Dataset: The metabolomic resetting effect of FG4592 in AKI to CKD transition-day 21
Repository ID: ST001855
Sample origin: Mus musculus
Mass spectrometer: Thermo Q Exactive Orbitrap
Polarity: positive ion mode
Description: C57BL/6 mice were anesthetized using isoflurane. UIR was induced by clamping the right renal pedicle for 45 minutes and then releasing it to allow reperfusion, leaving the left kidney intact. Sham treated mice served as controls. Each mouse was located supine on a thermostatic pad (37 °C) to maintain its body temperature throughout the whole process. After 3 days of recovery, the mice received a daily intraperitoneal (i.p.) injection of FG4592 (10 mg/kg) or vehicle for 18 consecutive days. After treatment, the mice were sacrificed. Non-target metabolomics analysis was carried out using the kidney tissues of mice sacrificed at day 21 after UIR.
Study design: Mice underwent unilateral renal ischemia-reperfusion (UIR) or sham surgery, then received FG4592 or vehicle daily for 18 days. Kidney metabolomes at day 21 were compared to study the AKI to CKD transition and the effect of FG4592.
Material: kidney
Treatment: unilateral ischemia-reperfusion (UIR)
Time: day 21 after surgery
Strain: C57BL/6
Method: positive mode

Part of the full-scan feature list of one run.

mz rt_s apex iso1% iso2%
385.3 811 3.9e5 - -
393.2 811 3.8e5 - -
611.3 811 3.7e5 - -
723.5 811 3.4e5 - -
466.4 813 2.0e6 - -
359.7 813 1.9e6 - -
744.6 813 1.3e6 58 -
671.5 813 1.0e6 - -
114.1 813 9.9e5 - -
801.7 813 9.4e5 50 -
323.3 813 8.9e5 - -
299.1 813 8.3e5 - -
344.3 813 8.1e5 21 -
266.3 813 6.8e5 - -
466.3 813 5.5e5 - -
456.2 813 5.3e5 - -
128.1 813 4.4e5 - -
338.3 813 4.3e5 - -
254.6 813 4.3e5 - -
536.5 813 4.2e5 - -
438.3 813 4.1e5 - -
810.6 813 3.9e5 - -
749.5 813 3.9e5 - -
293.2 813 3.8e5 - -
730.5 813 3.7e5 - -
95.1 813 3.6e5 - -
822.6 813 3.1e5 - -
747.5 813 3.0e5 - -
135.1 814 3.4e6 - -
235.1 814 3.3e6 - -
299.1 814 3.3e6 - -
787.7 814 2.4e6 62 29
455.2 814 2.1e6 32 -
447.3 814 2.1e6 - -
701.6 814 1.9e6 40 -
885.6 814 1.4e6 61 24
236.1 814 1.4e6 - -
853.4 814 1.4e6 28 -
577.5 814 1.2e6 60 -
697.5 814 1.1e6 55 -
165.1 814 1.0e6 - -
84.1 814 9.7e5 - -
450.4 814 9.4e5 - -
87.0 814 8.4e5 - -
179.0 814 7.1e5 - -
244.1 814 6.5e5 - -
835.5 814 6.4e5 - -
390.3 814 6.1e5 - -
770.6 814 5.9e5 44 -
280.3 814 5.9e5 - -
774.6 814 5.5e5 - -
84.1 814 5.4e5 - -
143.0 814 4.9e5 - -
233.6 814 4.3e5 - -
184.1 814 4.3e5 - -
212.2 814 4.2e5 - -
478.3 814 4.2e5 - -
290.3 814 3.9e5 - -
87.0 815 1.8e6 - -
361.3 815 1.3e6 26 -
221.2 815 1.3e6 - -
256.3 815 1.3e6 - -
312.3 815 1.2e6 - -
316.3 815 9.5e5 - -
814.6 815 9.2e5 - -
87.1 815 7.9e5 - -
510.4 815 7.7e5 - -
145.0 815 7.5e5 - -
621.3 815 6.5e5 - -
527.4 815 6.3e5 - -
297.2 815 6.0e5 - -
366.3 815 5.7e5 - -
520.3 815 5.1e5 - -
87.1 815 4.0e5 - -
574.5 815 3.5e5 - -
142.1 815 3.3e5 - -
506.4 815 3.2e5 - -
301.1 815 3.2e5 - -
584.9 815 3.1e5 - -
474.4 815 2.9e5 - -
181.0 817 3.5e6 - -
376.3 817 3.0e6 12 -
137.0 817 1.8e6 16 -
376.8 817 1.8e6 - -
500.3 817 1.6e6 - -
298.3 817 1.5e6 27 -
171.1 817 1.3e6 - -
256.2 817 1.2e6 - -
542.3 817 1.0e6 - -
114.1 817 9.4e5 - -
344.4 817 8.0e5 - -
337.2 817 6.1e5 - -
111.1 817 5.9e5 - -
257.2 817 5.3e5 - -
746.6 817 5.1e5 - -
336.3 817 4.6e5 - -
86.1 817 4.0e5 - -
732.6 817 4.0e5 - -
852.6 817 3.5e5 - -
746.6 817 3.0e5 - -
603.3 817 2.9e5 - -
856.6 817 2.2e5 - -
350.3 818 3.2e6 - -
804.5 818 2.7e6 53 17
118.1 818 2.4e6 - -
182.0 818 1.4e6 - -
685.4 818 6.2e5 58 -
452.3 818 5.5e5 - -
360.3 818 4.2e5 - -
800.7 818 3.4e5 - -
137.1 818 3.4e5 - -
154.1 818 3.0e5 - -
750.0 818 3.0e5 - -
762.6 818 2.3e5 - -
816.6 818 2.3e5 - -
413.3 820 2.2e6 - -
194.1 820 1.1e6 - -
779.5 820 7.8e5 - -
373.3 820 6.5e5 - -
391.3 820 4.5e5 - -
406.3 820 2.2e5 - -
270.3 821 2.4e6 - -
132.1 821 2.3e6 - -
101.1 821 2.0e6 - -
342.4 821 1.9e6 - -
284.3 821 1.5e6 - -
183.0 821 1.3e6 - -
477.4 821 8.5e5 - -
150.1 821 8.0e5 - -
341.3 821 5.1e5 - -
107.1 821 4.0e5 - -
228.2 821 3.1e5 - -
174.1 821 3.0e5 - -
155.1 821 2.2e5 - -
122.1 821 2.2e5 - -
289.3 821 2.1e5 - -
153.1 821 2.1e5 - -
468.3 823 3.5e6 27 13
256.3 823 2.7e6 17 -
102.1 823 2.2e6 - -
191.1 823 1.5e6 - -
108.0 823 4.1e5 - -
299.3 823 3.2e5 - -
484.3 823 2.9e5 - -
160.1 823 2.4e5 - -
191.1 824 8.4e5 - -
182.0 824 2.6e5 - -
392.3 824 2.1e5 - -
166.1 826 2.1e6 - -
104.1 826 1.9e6 - -
542.3 826 1.1e6 - -
688.3 826 9.9e5 41 -
444.2 826 7.8e5 - -
342.3 826 6.1e5 - -
109.5 826 4.4e5 - -
304.3 826 2.8e5 - -
414.4 827 1.4e6 21 -
90.5 827 9.5e5 - -
288.3 827 7.7e5 - -
141.1 827 6.9e5 - -
111.5 827 6.9e5 - -
452.3 827 3.3e5 - -
158.1 827 2.9e5 - -
452.3 829 3.1e6 33 -
132.1 829 2.4e6 - -
166.1 829 2.3e6 - -
171.1 829 1.8e6 - -
664.3 829 1.4e6 - -
137.0 829 1.3e6 - -
490.4 829 1.2e6 - -
316.3 829 7.2e5 - -
219.2 829 5.6e5 - -
146.1 829 4.9e5 - -
143.1 829 2.3e5 - -
100.1 829 2.2e5 - -
129.1 831 4.0e6 12 -
118.1 831 2.6e6 - -
111.1 831 1.7e6 - -
494.3 831 1.7e6 25 -
575.5 831 1.6e6 - -
414.4 831 1.5e6 19 -
447.4 831 1.3e6 - -
84.1 831 1.1e6 - -
199.2 831 1.1e6 - -
468.4 831 9.2e5 - -
170.2 831 9.1e5 - -
123.0 831 6.2e5 - -
480.3 831 5.9e5 - -
135.1 831 5.2e5 - -
112.5 831 4.7e5 - -
256.6 831 4.6e5 - -
370.4 831 3.9e5 - -
318.3 831 3.6e5 - -
278.2 831 2.6e5 - -
739.5 831 2.4e5 - -
460.3 832 2.9e6 30 -
102.1 832 2.0e6 - -
432.2 832 1.4e6 30 -
183.0 832 1.2e6 - -
239.2 832 1.1e6 - -
314.3 832 1.0e6 - -
90.5 832 8.5e5 - -
512.4 832 7.2e5 - -
551.5 832 6.2e5 - -
510.4 832 5.3e5 - -
186.2 832 4.6e5 - -
354.3 832 4.0e5 - -
368.4 832 3.6e5 - -
191.1 832 3.5e5 - -
122.1 832 3.0e5 - -
187.1 832 2.6e5 - -
354.4 832 2.3e5 - -
440.4 832 2.3e5 - -
88.1 834 9.9e5 - -
400.3 834 6.4e5 - -
534.5 834 5.6e5 - -
119.1 834 4.6e5 - -
188.1 834 4.4e5 - -
144.1 834 3.8e5 - -
225.0 834 3.6e5 - -
186.1 834 3.1e5 - -
598.6 834 2.6e5 - -
374.3 834 2.1e5 - -
283.3 835 3.8e6 12 -
338.3 835 3.1e6 14 -
330.3 835 1.7e6 - -
198.2 835 7.2e5 - -
385.3 835 6.0e5 - -
426.4 835 6.0e5 - -
119.1 835 5.4e5 - -
170.1 835 4.1e5 - -
398.3 835 3.9e5 - -
852.6 835 3.0e5 - -
356.3 835 2.9e5 - -
152.0 835 2.9e5 - -
407.3 835 2.7e5 - -
84.2 835 2.6e5 - -
745.6 835 2.5e5 - -
162.1 835 2.3e5 - -
655.3 835 2.3e5 - -
398.8 835 2.2e5 - -
680.5 835 2.1e5 - -
762.6 835 2.1e5 - -
167.1 836 2.0e6 11 -
281.2 836 1.2e6 - -
114.1 836 1.1e6 13 19
200.0 836 3.6e5 - -
270.3 836 3.3e5 - -
281.2 836 2.8e5 - -
135.1 836 2.7e5 - -
354.4 836 2.6e5 - -
133.0 836 2.4e5 - -
154.1 836 2.4e5 - -
118.1 838 4.3e6 3 -
145.0 838 4.2e6 - -
170.1 838 3.7e6 - -
478.3 838 3.7e6 - -
104.1 838 3.6e6 - -
299.3 838 1.9e6 - -
147.0 838 1.8e6 7 23
156.0 838 1.5e6 - -
361.3 838 1.5e6 - -
86.1 838 5.7e5 - -
738.5 838 5.3e5 - -
284.3 838 4.9e5 - -
87.1 838 4.8e5 - -
144.1 838 4.8e5 - -
199.2 838 4.5e5 - -
193.1 838 4.4e5 - -
788.7 838 3.9e5 - -
708.5 838 3.9e5 53 -
143.0 838 3.6e5 - -
719.5 838 3.4e5 - -
372.3 838 3.1e5 - -
237.2 838 2.3e5 - -
310.3 839 2.5e6 - -
296.2 839 2.3e6 - -
111.1 839 2.1e6 - -
158.1 839 8.1e5 - -
265.3 839 5.4e5 - -
167.1 839 5.0e5 - -
663.5 839 3.9e5 - -
337.3 839 2.9e5 - -
130.2 839 2.9e5 - -
217.2 841 1.3e6 - -
